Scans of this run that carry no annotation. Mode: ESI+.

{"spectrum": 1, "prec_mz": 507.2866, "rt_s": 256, "productMz": [85.0342, 126.0269, 144.1067, 185.1369, 203.1475, 221.1573, 381.2771, 382.2623, 383.2646, 435.2588], "intensity": [181, 449, 187, 179, 237, 461, 164, 999, 260, 152]}

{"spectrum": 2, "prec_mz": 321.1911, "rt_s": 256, "productMz": [108.0859, 126.0961, 136.0801, 148.0805, 150.0961, 166.0908, 168.1058, 178.0900, 194.0861, 196.1013], "intensity": [690, 338, 716, 332, 999, 184, 674, 277, 242, 279]}

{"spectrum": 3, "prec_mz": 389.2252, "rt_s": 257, "productMz": [317.1959, 318.2010, 319.2004, 331.2084], "intensity": [999, 110, 46, 32]}

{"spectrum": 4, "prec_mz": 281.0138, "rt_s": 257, "productMz": [177.0158, 181.9765, 189.0150, 190.0202, 193.9776, 232.9877, 235.0029, 236.0077, 236.9984, 278.9926], "intensity": [408, 166, 331, 65, 165, 179, 999, 112, 73, 295]}

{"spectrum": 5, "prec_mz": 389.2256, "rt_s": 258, "productMz": [105.0739, 119.0898, 130.0701, 147.1208, 159.1210, 253.0885, 285.1137, 317.1967, 318.2003, 331.2114], "intensity": [54, 44, 49, 39, 42, 43, 51, 999, 176, 110]}

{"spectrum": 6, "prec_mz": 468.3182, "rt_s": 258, "productMz": [110.0761, 147.1208, 156.0817, 157.0851, 180.1067, 187.1502, 344.1750, 345.1837, 422.3034, 466.2929], "intensity": [670, 64, 999, 77, 82, 93, 122, 121, 97, 145]}

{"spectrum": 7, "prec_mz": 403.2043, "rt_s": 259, "productMz": [273.1373, 273.1722, 331.1761, 332.1792, 345.1905], "intensity": [47, 72, 999, 138, 99]}

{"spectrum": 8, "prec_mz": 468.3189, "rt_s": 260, "productMz": [110.0754, 137.0641, 156.0816, 180.1057, 342.1573, 344.1770, 345.1784, 420.2867, 422.3040, 466.2956], "intensity": [516, 69, 999, 108, 69, 125, 87, 71, 122, 188]}

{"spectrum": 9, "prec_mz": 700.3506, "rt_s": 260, "productMz": [301.1592, 408.1585, 450.1712, 451.1770, 452.1778, 573.2407, 574.2457, 575.2538, 576.2591, 698.3234], "intensity": [80, 63, 999, 555, 127, 203, 188, 222, 193, 713]}

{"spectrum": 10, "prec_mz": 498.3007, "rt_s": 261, "productMz": [125.0044, 126.0270, 184.0773, 185.0806, 208.0685, 227.1473, 319.2458, 337.2550, 462.2702, 463.2747], "intensity": [51, 102, 999, 55, 60, 71, 54, 112, 146, 52]}

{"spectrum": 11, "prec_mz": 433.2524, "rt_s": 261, "productMz": [361.1633, 361.2223, 362.2253], "intensity": [37, 999, 222]}

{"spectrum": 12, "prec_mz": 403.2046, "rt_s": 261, "productMz": [273.1697, 331.1761, 332.1780, 345.1905], "intensity": [103, 999, 126, 107]}

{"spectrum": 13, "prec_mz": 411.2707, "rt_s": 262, "productMz": [85.0341, 123.0491, 131.0741, 149.0641, 163.0813, 177.0592, 221.1581, 249.1512, 250.1557, 351.1830], "intensity": [526, 999, 211, 207, 194, 353, 232, 796, 188, 352]}

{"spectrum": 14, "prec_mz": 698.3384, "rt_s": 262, "productMz": [301.1579, 303.1730, 408.1638, 450.1718, 451.1760, 452.1720, 573.2397, 574.2451, 575.2516, 576.2596], "intensity": [66, 52, 45, 999, 347, 97, 230, 211, 115, 58]}

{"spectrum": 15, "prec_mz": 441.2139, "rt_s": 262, "productMz": [117.0382, 145.0328, 146.0366, 149.0641, 177.0589, 178.0620, 265.1582], "intensity": [43, 346, 34, 40, 999, 123, 87]}

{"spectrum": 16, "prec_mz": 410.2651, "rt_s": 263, "productMz": [85.0344, 123.0486, 144.1063, 149.0635, 163.0800, 177.0593, 221.1580, 249.1526, 250.1564, 351.1852], "intensity": [644, 999, 186, 239, 205, 100, 293, 962, 170, 226]}

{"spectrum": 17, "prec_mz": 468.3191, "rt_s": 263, "productMz": [110.0764, 111.0797, 156.0814, 157.0847, 180.1070, 277.2206, 422.3040, 423.3042, 466.2944], "intensity": [567, 39, 999, 86, 68, 30, 131, 37, 49]}

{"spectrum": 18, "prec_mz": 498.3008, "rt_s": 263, "productMz": [125.0056, 126.0262, 184.0776, 185.0807, 208.0682, 227.1462, 319.2455, 337.2558, 462.2683, 463.2733], "intensity": [42, 64, 999, 52, 33, 32, 33, 107, 110, 33]}

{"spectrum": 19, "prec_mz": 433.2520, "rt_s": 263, "productMz": [120.0723, 159.1206, 247.0882, 333.1735, 351.1864, 352.1899, 361.2222, 362.2252, 369.1939, 375.2375], "intensity": [75, 83, 96, 56, 136, 52, 999, 238, 90, 57]}

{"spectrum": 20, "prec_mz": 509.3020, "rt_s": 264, "productMz": [85.0339, 126.0269, 144.1068, 259.1941, 297.2095, 330.1762, 348.1873, 383.2935, 384.2776, 385.2806], "intensity": [283, 438, 156, 272, 156, 175, 95, 152, 999, 286]}

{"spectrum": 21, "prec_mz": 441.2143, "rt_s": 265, "productMz": [117.0379, 145.0328, 146.0364, 149.0647, 177.0589, 178.0626, 251.1828, 265.1593, 269.1928], "intensity": [35, 345, 42, 41, 999, 143, 33, 72, 77]}

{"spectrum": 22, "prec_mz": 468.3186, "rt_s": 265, "productMz": [110.0761, 131.0748, 145.1051, 156.0810, 180.1056, 277.2172, 385.0376, 422.3037, 423.3073, 466.2911], "intensity": [523, 70, 69, 999, 126, 63, 186, 128, 64, 141]}

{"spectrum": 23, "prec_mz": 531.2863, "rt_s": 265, "productMz": [126.0267, 144.1064, 148.0086, 262.1814, 347.1843, 370.1691, 406.2597, 450.3020, 472.1993, 486.2654], "intensity": [188, 133, 999, 179, 234, 163, 245, 204, 296, 172]}

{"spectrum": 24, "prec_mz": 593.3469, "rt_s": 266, "productMz": [343.1682, 344.1746, 345.1783, 466.2357, 467.2421, 468.2509, 469.2575, 470.2621, 591.3197], "intensity": [999, 711, 141, 63, 61, 160, 126, 36, 164]}

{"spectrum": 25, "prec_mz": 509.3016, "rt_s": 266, "productMz": [85.0341, 126.0266, 180.1056, 259.1935, 297.2093, 330.1772, 348.1859, 383.2946, 384.2774, 385.2790], "intensity": [243, 519, 125, 292, 164, 171, 135, 177, 999, 271]}

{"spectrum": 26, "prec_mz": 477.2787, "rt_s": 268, "productMz": [95.0907, 105.0740, 120.0851, 126.0281, 145.1065, 147.1211, 180.1069, 369.1982, 405.2480, 406.2509], "intensity": [32, 34, 36, 32, 33, 36, 41, 41, 999, 221]}

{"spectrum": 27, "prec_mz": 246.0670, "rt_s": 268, "productMz": [159.0313, 166.0673, 182.0638, 184.0805, 194.0639, 228.0513, 229.0536], "intensity": [33, 34, 132, 35, 72, 999, 117]}

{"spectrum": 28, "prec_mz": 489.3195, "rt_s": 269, "productMz": [86.1017, 116.0755, 120.0854, 121.0872, 229.1580, 233.1686, 234.1712, 261.1627, 262.1665, 419.2271], "intensity": [345, 238, 524, 50, 200, 999, 195, 462, 110, 76]}

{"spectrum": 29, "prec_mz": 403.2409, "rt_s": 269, "productMz": [331.2118, 332.2151], "intensity": [999, 172]}

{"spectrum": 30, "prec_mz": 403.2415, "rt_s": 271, "productMz": [331.2119, 332.2152], "intensity": [999, 166]}

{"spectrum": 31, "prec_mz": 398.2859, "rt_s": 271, "productMz": [72.0872, 95.0914, 103.0808, 117.0970, 131.0748, 132.0797, 331.2114, 361.2893, 381.3150, 396.2465], "intensity": [55, 52, 240, 55, 904, 67, 999, 80, 58, 114]}

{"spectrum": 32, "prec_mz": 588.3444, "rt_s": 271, "productMz": [343.1681, 344.1728, 466.2356, 467.2421], "intensity": [999, 194, 64, 62]}

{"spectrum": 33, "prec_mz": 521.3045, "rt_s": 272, "productMz": [147.1203, 159.1225, 193.0899, 235.1696, 255.1734, 378.1576, 396.2712, 449.2735, 450.2803, 519.3044], "intensity": [62, 66, 72, 56, 99, 59, 116, 999, 220, 97]}

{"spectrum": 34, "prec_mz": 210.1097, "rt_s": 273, "productMz": [89.0441, 117.0380, 133.0221, 134.0403, 145.0332, 146.0362, 149.0648, 151.0323, 154.0806, 177.0595], "intensity": [466, 999, 165, 291, 677, 158, 462, 155, 191, 341]}

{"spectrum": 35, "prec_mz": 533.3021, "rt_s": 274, "productMz": [85.0343, 126.0268, 144.1071, 211.1528, 229.1624, 247.1738, 372.1888, 407.2948, 408.2773, 409.2790], "intensity": [126, 475, 229, 83, 117, 378, 127, 220, 999, 280]}

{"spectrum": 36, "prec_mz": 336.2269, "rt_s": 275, "productMz": [85.0342, 105.0742, 119.0913, 133.0700, 144.1059, 147.1212, 157.0545, 175.1155, 277.1458, 336.2221], "intensity": [999, 137, 158, 118, 108, 480, 127, 138, 158, 350]}

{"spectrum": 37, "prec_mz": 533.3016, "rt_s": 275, "productMz": [85.0341, 126.0268, 144.1063, 162.1168, 211.1523, 229.1644, 247.1735, 407.2955, 408.2785, 409.2800], "intensity": [182, 547, 187, 101, 135, 107, 384, 236, 999, 288]}

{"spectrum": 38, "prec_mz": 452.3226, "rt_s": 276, "productMz": [110.0767, 145.1060, 156.0823, 159.1210, 253.1994, 271.2081, 397.3141, 406.3109, 415.3231, 450.3002], "intensity": [999, 251, 850, 248, 495, 317, 380, 422, 306, 327]}

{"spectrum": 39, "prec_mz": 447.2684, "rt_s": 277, "productMz": [124.0811, 140.1110, 145.1066, 159.1224, 253.1978, 271.2105, 375.2381, 376.2416], "intensity": [56, 40, 41, 30, 56, 36, 999, 229]}

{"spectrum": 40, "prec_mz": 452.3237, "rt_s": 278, "productMz": [110.0763, 156.0808, 159.1217, 199.1528, 253.1981, 271.2104, 397.3130, 398.3141, 406.3093, 415.3217], "intensity": [999, 998, 252, 271, 403, 508, 476, 260, 596, 272]}

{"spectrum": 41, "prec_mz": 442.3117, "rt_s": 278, "productMz": [131.0754, 137.0628, 177.0595, 228.0492, 250.1461, 260.0424, 301.0647, 323.0904, 375.2377, 423.2882], "intensity": [522, 409, 290, 183, 166, 187, 177, 169, 999, 170]}

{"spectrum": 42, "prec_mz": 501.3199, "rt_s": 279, "productMz": [98.1015, 116.0752, 132.0853, 134.1010, 217.1737, 218.1768, 229.1589, 245.1682, 246.1721, 273.1636], "intensity": [330, 186, 126, 183, 527, 114, 103, 999, 168, 460]}

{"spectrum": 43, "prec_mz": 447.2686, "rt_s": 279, "productMz": [124.0807, 136.0650, 145.1058, 147.1208, 253.1982, 260.0411, 271.2077, 375.2384, 376.2410, 389.2542], "intensity": [55, 47, 56, 44, 60, 49, 86, 999, 226, 44]}

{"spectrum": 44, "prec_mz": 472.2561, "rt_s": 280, "productMz": [133.1058, 147.1211, 159.1222, 180.1060, 287.1407, 330.1372, 345.1476, 346.1478, 347.1628, 412.2246], "intensity": [138, 115, 132, 109, 220, 133, 999, 188, 339, 117]}

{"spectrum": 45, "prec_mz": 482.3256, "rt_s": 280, "productMz": [110.0761, 126.0272, 156.0817, 201.1683, 331.1681, 358.1572, 359.1622, 464.2861, 480.3007, 482.3237], "intensity": [574, 213, 999, 218, 169, 267, 513, 261, 227, 377]}

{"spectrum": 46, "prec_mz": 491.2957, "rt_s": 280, "productMz": [149.1000, 419.2633, 420.2666], "intensity": [69, 999, 192]}

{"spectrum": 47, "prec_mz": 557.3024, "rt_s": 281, "productMz": [85.0340, 126.0268, 137.0639, 144.1064, 148.0081, 373.2024, 431.2923, 432.2777, 433.2795, 498.2154], "intensity": [135, 276, 135, 220, 246, 127, 179, 999, 327, 127]}

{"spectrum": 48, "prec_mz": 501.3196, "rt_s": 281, "productMz": [98.1019, 116.0772, 126.0268, 217.1721, 245.1687, 273.1621, 337.2539, 462.2673, 464.2858, 498.3167], "intensity": [205, 200, 281, 381, 999, 374, 257, 260, 271, 256]}

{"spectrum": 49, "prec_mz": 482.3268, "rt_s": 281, "productMz": [110.0762, 126.0267, 156.0814, 299.1427, 331.1675, 358.1543, 359.1620, 360.1661, 464.2854, 482.3223], "intensity": [320, 146, 516, 141, 283, 496, 999, 280, 143, 264]}

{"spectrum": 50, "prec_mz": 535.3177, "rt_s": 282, "productMz": [85.0342, 121.1060, 126.0265, 137.1006, 144.1064, 231.1778, 249.1882, 409.3085, 410.2926, 411.2961], "intensity": [131, 102, 418, 85, 155, 110, 403, 159, 999, 299]}

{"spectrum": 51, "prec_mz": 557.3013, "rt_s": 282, "productMz": [126.0267, 144.1068, 148.0082, 192.1055, 288.1963, 373.2007, 396.1837, 428.2106, 432.2764, 498.2141], "intensity": [136, 131, 999, 175, 142, 305, 177, 135, 263, 314]}

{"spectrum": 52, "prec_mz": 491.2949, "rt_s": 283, "productMz": [147.1218, 149.1006, 180.1063, 367.1318, 368.1388, 369.1406, 419.2632, 420.2662, 421.2737, 433.2780], "intensity": [46, 58, 66, 359, 156, 60, 999, 209, 49, 58]}

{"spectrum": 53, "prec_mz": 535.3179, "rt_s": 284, "productMz": [85.0344, 121.1060, 126.0268, 144.1067, 147.1212, 249.1878, 409.3083, 410.2926, 411.2966, 463.2899], "intensity": [139, 122, 484, 192, 118, 445, 179, 999, 269, 370]}

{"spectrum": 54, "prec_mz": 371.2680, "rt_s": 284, "productMz": [133.1057, 135.1210, 145.1054, 147.1216, 159.1217, 161.1356, 185.1369, 199.1522, 259.1726, 353.2498], "intensity": [324, 270, 416, 329, 620, 272, 305, 247, 257, 999]}

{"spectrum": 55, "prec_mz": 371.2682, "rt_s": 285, "productMz": [119.0894, 133.1051, 145.1064, 147.1211, 157.1043, 159.1212, 185.1369, 199.1534, 353.2507, 355.2667], "intensity": [376, 435, 618, 636, 355, 809, 372, 452, 999, 513]}

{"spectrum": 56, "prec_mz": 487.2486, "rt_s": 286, "productMz": [159.1219, 229.1636, 245.1561, 259.1740, 335.2390, 353.2505, 354.2530, 359.1640, 371.2617, 372.2643], "intensity": [47, 40, 40, 46, 108, 352, 124, 71, 999, 273]}

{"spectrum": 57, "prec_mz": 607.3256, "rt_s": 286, "productMz": [124.0800, 180.1060, 181.1095, 182.0855, 301.1560, 303.1735, 304.1786, 357.1843, 358.1895, 482.2344], "intensity": [69, 999, 98, 73, 64, 437, 67, 303, 169, 80]}

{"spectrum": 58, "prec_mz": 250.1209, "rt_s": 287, "productMz": [134.0507, 152.0598, 165.0274, 167.0296, 182.0538, 183.0569, 184.0485, 194.0534], "intensity": [517, 37, 175, 35, 999, 52, 35, 71]}

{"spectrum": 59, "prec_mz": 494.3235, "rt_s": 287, "productMz": [134.0640, 245.1569, 258.1881, 287.1674, 312.1987, 313.1886, 330.2097, 376.2140, 419.2639, 491.2863], "intensity": [246, 603, 521, 698, 999, 398, 739, 256, 269, 314]}

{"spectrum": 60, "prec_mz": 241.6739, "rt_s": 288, "productMz": [79.0593, 81.0768, 83.0656, 93.0490, 110.0759, 119.0913, 121.0448, 121.1065, 123.1216, 156.0810], "intensity": [81, 156, 124, 101, 999, 87, 102, 85, 170, 154]}

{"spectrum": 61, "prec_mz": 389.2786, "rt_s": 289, "productMz": [133.1058, 145.1066, 147.1203, 159.1219, 161.1375, 199.1538, 337.2574, 353.2483, 355.2664, 371.2589], "intensity": [311, 285, 432, 321, 345, 259, 282, 344, 999, 395]}

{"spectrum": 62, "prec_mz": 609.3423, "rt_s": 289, "productMz": [124.0809, 164.0744, 180.1061, 181.1097, 182.0849, 287.1425, 303.1736, 304.1769, 482.2297, 484.2454], "intensity": [49, 41, 999, 114, 92, 50, 394, 75, 35, 137]}

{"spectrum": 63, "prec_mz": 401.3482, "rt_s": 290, "productMz": [228.1621, 242.1769, 267.2363, 348.2938, 365.3191, 366.3018, 367.3083, 383.3279, 384.3155, 385.3159], "intensity": [188, 233, 237, 460, 227, 999, 262, 765, 361, 190]}

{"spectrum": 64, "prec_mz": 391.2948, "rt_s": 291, "productMz": [107.0906, 135.1218, 145.1054, 147.1214, 159.1219, 161.1378, 309.2612, 337.2539, 355.2659, 356.2685], "intensity": [211, 219, 295, 376, 329, 253, 202, 183, 999, 288]}

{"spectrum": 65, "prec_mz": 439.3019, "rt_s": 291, "productMz": [85.0341, 123.0486, 131.0752, 144.1057, 163.0793, 249.1895, 277.1841, 278.1870, 379.2147, 419.2486], "intensity": [425, 999, 635, 151, 132, 234, 984, 174, 220, 88]}

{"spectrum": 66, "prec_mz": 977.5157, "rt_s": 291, "productMz": [355.2661, 356.2697, 373.2765, 374.2802, 375.2826, 391.2855, 781.5640, 782.5652], "intensity": [503, 136, 999, 262, 42, 35, 64, 40]}

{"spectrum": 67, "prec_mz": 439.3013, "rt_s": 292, "productMz": [85.0340, 103.0809, 123.0489, 131.0750, 144.1071, 163.0798, 249.1886, 277.1833, 278.1858, 379.2155], "intensity": [565, 84, 999, 470, 139, 139, 243, 811, 159, 183]}

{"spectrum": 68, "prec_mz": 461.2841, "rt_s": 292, "productMz": [389.2539, 390.2576], "intensity": [999, 223]}

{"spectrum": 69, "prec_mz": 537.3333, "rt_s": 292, "productMz": [85.0342, 126.0266, 144.1062, 287.2242, 325.2419, 358.2072, 376.2200, 411.3256, 412.3092, 413.3125], "intensity": [209, 437, 112, 260, 116, 117, 108, 170, 999, 262]}

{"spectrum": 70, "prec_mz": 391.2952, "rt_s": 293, "productMz": [107.0902, 133.1066, 145.1058, 147.1216, 159.1195, 161.1368, 309.2598, 353.2453, 355.2663, 356.2675], "intensity": [321, 299, 315, 374, 299, 320, 248, 243, 999, 252]}

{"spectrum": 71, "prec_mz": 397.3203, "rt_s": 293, "productMz": [109.1059, 119.0891, 145.1055, 151.0809, 159.1227, 171.1219, 173.1362, 271.2078, 379.3071, 395.2489], "intensity": [661, 629, 827, 566, 912, 595, 655, 693, 999, 563]}

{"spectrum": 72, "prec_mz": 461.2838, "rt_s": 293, "productMz": [389.2537, 390.2567], "intensity": [999, 229]}

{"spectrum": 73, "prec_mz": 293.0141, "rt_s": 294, "productMz": [181.9772, 189.0158, 190.0183, 193.9750, 232.9874, 234.9824, 260.9832, 278.9923, 279.9964, 280.9881], "intensity": [284, 647, 60, 53, 402, 41, 125, 999, 107, 86]}

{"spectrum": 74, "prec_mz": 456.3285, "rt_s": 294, "productMz": [103.0804, 131.0749, 389.2531, 454.3318], "intensity": [81, 372, 999, 39]}

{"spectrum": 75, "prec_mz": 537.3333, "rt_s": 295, "productMz": [126.0266, 138.0962, 231.1155, 279.1738, 287.2262, 341.2471, 355.2650, 412.3087, 413.3150, 535.3093], "intensity": [560, 272, 317, 263, 282, 290, 314, 999, 309, 540]}

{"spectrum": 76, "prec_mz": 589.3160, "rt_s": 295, "productMz": [299.1423, 346.1945, 348.2100, 392.1999, 406.2149, 421.2385, 464.2202, 465.2265, 466.2343, 467.2376], "intensity": [144, 103, 213, 140, 179, 229, 999, 910, 693, 148]}

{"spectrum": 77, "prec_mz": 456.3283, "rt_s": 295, "productMz": [103.0808, 131.0747, 309.0869, 389.2534], "intensity": [75, 337, 32, 999]}

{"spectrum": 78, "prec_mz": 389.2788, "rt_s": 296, "productMz": [107.0912, 133.1076, 145.1053, 147.1206, 159.1204, 161.1370, 353.2523, 355.2662, 371.2599, 387.1731], "intensity": [299, 284, 325, 514, 368, 388, 379, 999, 299, 383]}

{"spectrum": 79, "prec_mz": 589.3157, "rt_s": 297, "productMz": [299.1422, 343.1681, 348.2100, 392.1993, 406.2150, 421.2379, 464.2206, 465.2268, 466.2351, 467.2384], "intensity": [276, 245, 199, 110, 172, 170, 781, 701, 999, 239]}

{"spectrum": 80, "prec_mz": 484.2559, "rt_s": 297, "productMz": [126.0264, 131.0758, 147.1230, 201.1678, 339.2708, 345.1465, 359.1629, 360.1675, 361.1703, 464.2853], "intensity": [63, 80, 37, 53, 36, 181, 999, 317, 51, 43]}

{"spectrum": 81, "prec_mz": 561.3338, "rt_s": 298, "productMz": [85.0344, 126.0267, 144.1067, 159.1207, 275.2040, 276.2060, 359.2271, 435.3243, 436.3085, 437.3103], "intensity": [133, 352, 158, 78, 241, 60, 61, 157, 999, 262]}

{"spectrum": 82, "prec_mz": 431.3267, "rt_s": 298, "productMz": [145.1059, 146.0319, 159.1216, 199.1525, 213.1671, 227.1836, 255.2130, 399.3289, 413.3074, 414.3094], "intensity": [308, 260, 381, 214, 284, 234, 218, 206, 999, 320]}

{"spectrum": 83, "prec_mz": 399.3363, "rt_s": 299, "productMz": [107.0907, 109.1066, 145.1059, 159.1206, 173.1352, 213.1674, 227.1833, 255.2124, 381.3172, 382.3207], "intensity": [198, 223, 377, 298, 198, 339, 190, 208, 999, 354]}

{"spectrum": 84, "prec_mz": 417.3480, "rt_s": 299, "productMz": [145.1060, 147.1212, 159.1210, 161.1373, 213.1689, 255.2153, 302.1461, 381.3183, 382.3215, 399.3283], "intensity": [351, 336, 415, 252, 357, 368, 270, 999, 283, 633]}

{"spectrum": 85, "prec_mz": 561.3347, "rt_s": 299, "productMz": [85.0341, 126.0265, 144.1075, 275.2022, 413.3084, 428.3017, 435.3252, 436.3078, 437.3126, 559.3230], "intensity": [140, 372, 169, 277, 125, 143, 179, 999, 235, 175]}

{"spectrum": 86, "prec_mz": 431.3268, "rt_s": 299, "productMz": [145.1063, 146.0314, 159.1205, 199.1525, 213.1675, 227.1841, 253.1975, 255.2148, 413.3073, 414.3113], "intensity": [342, 289, 322, 271, 295, 225, 212, 241, 999, 312]}

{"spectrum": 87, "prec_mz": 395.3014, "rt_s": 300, "productMz": [147.0850, 151.0797, 163.0790, 175.0805, 245.1935, 273.1874, 330.2471, 359.2722, 360.2582, 377.2834], "intensity": [592, 466, 561, 480, 555, 608, 955, 778, 508, 999]}

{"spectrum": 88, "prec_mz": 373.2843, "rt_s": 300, "productMz": [133.1065, 145.1052, 147.1212, 159.1212, 182.0639, 228.0515, 229.0547, 230.0524, 256.0459, 355.2643], "intensity": [47, 55, 62, 55, 41, 999, 138, 48, 43, 104]}

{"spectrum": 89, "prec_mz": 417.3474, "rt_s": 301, "productMz": [107.0906, 145.1054, 147.1208, 159.1219, 213.1679, 227.1831, 253.1972, 255.2137, 381.3163, 399.3277], "intensity": [393, 387, 459, 551, 407, 374, 305, 307, 999, 772]}

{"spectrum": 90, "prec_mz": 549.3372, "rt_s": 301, "productMz": [381.3170, 382.3203, 399.3304, 429.3008, 430.3033, 455.3180, 477.3054, 478.3097, 546.3163, 547.3586], "intensity": [149, 59, 73, 77, 102, 55, 999, 217, 45, 240]}

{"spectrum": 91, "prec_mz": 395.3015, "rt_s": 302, "productMz": [147.0849, 151.0797, 163.0793, 175.0794, 245.1931, 273.1880, 330.2449, 359.2715, 360.2584, 377.2819], "intensity": [609, 448, 530, 504, 715, 535, 989, 851, 462, 999]}

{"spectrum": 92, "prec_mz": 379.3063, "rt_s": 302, "productMz": [72.0868, 81.0757, 95.0909, 109.1062, 147.1215, 245.1920, 255.1773, 344.2616, 361.2891, 362.2722], "intensity": [334, 210, 358, 326, 215, 327, 255, 698, 526, 999]}

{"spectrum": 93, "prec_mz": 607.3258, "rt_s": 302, "productMz": [148.0801, 166.0905, 167.0937, 168.1055, 273.1623, 291.1737, 292.1767, 293.1891, 357.1473, 482.2281], "intensity": [344, 999, 97, 116, 191, 347, 58, 96, 54, 75]}

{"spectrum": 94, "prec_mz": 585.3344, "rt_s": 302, "productMz": [85.0341, 126.0266, 131.0768, 144.1070, 459.3235, 460.3084, 461.3118, 462.3190, 464.2183, 465.2257], "intensity": [130, 286, 149, 139, 165, 999, 321, 80, 184, 109]}

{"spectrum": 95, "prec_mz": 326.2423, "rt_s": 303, "productMz": [86.1020, 93.0756, 131.0889, 132.1063, 133.1061, 135.1205, 149.1375, 159.1207, 177.1307, 324.2348], "intensity": [264, 104, 106, 171, 241, 122, 105, 157, 106, 999]}

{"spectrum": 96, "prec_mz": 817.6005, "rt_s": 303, "productMz": [159.1213, 337.2555, 355.2658, 356.2691, 357.2722, 373.2762, 374.2795, 391.2866], "intensity": [49, 105, 999, 278, 34, 633, 178, 33]}

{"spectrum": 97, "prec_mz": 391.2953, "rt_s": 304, "productMz": [133.1060, 135.1214, 145.1055, 147.1214, 159.1211, 161.1372, 173.1369, 337.2560, 355.2658, 356.2697], "intensity": [186, 231, 182, 303, 552, 318, 216, 190, 999, 223]}

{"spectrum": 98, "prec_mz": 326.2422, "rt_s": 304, "productMz": [86.1028, 93.0758, 99.0487, 119.0909, 121.1068, 132.1062, 133.1043, 149.1364, 253.0928, 324.2342], "intensity": [133, 92, 364, 74, 70, 115, 115, 68, 70, 999]}

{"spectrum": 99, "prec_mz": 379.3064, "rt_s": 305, "productMz": [147.0849, 151.0799, 163.0795, 175.0796, 175.1161, 245.1931, 273.1881, 344.2609, 345.2642, 361.2874], "intensity": [448, 309, 380, 344, 234, 359, 430, 981, 214, 999]}

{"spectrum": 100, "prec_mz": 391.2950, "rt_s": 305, "productMz": [133.1059, 135.1211, 145.1058, 147.1212, 159.1212, 161.1370, 173.1364, 337.2552, 355.2657, 356.2686], "intensity": [192, 206, 200, 291, 473, 275, 189, 345, 999, 223]}

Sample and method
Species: Mus musculus
Instrument: impact
Material: feces
Method: LC-MS C18 positive ESI, maXis Impact
Health: Chagas disease (infected)
Treatment: Trypanosoma cruzi infection (CL+Luc)
Extract: 50% methanol
Time: day 14 post-infection
Latitude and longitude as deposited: 32.84 N, 117.26 W
Infection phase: post
